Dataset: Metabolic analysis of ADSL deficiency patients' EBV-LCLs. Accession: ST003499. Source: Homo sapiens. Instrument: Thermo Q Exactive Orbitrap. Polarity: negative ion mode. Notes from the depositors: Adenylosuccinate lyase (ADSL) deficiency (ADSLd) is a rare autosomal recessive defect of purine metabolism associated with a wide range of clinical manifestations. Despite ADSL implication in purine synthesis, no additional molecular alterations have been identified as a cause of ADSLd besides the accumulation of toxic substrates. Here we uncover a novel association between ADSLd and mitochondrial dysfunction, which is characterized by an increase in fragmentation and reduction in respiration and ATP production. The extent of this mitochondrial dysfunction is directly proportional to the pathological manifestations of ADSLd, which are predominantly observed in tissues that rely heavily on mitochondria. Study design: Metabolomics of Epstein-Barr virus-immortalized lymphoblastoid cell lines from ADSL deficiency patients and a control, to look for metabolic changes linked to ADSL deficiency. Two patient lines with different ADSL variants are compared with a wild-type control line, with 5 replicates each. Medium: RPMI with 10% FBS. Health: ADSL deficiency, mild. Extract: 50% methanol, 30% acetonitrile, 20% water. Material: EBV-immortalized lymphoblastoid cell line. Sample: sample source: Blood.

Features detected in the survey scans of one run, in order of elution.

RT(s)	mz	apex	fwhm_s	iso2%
770	275.089	9.5e4	9	-
770	219.209	5.4e4	24	-
771	123.902	4.6e5	155	-
771	500.811	6.8e4	34	-
771	325.520	6.0e4	9	-
772	98.025	4.2e5	17	-
772	303.084	1.8e5	10	-
772	184.958	1.7e5	10	-
772	282.963	1.4e5	10	-
772	125.900	1.4e5	46	-
772	99.056	1.1e5	327	-
772	480.983	7.7e4	14	-
772	424.978	6.7e4	15	-
774	238.911	2.6e5	91	-
774	576.807	1.4e5	25	-
774	478.829	1.1e5	25	-
774	133.087	1.0e5	336	-
774	742.070	1.0e5	11	-
774	94.993	8.7e4	19	-
774	215.056	8.6e4	93	-
774	196.867	6.6e4	30	-
774	338.067	6.4e4	8	-
774	598.788	6.2e4	28	-
774	636.772	5.7e4	11	-
774	176.943	5.5e4	13	-
775	260.892	2.2e5	106	-
775	220.900	1.1e5	66	-
775	219.164	1.0e5	24	-
775	284.911	8.7e4	9	-
775	674.783	7.1e4	30	-
775	264.161	6.4e4	32	-
775	96.985	6.0e4	24	-
775	574.798	5.5e4	15	-
775	161.009	5.2e4	24	-
776	358.870	1.6e5	60	-
776	309.507	6.9e4	9	-
776	522.792	4.8e4	18	-
777	144.975	5.9e5	22	-
777	116.929	3.4e5	22	-
777	274.873	3.4e5	32	-
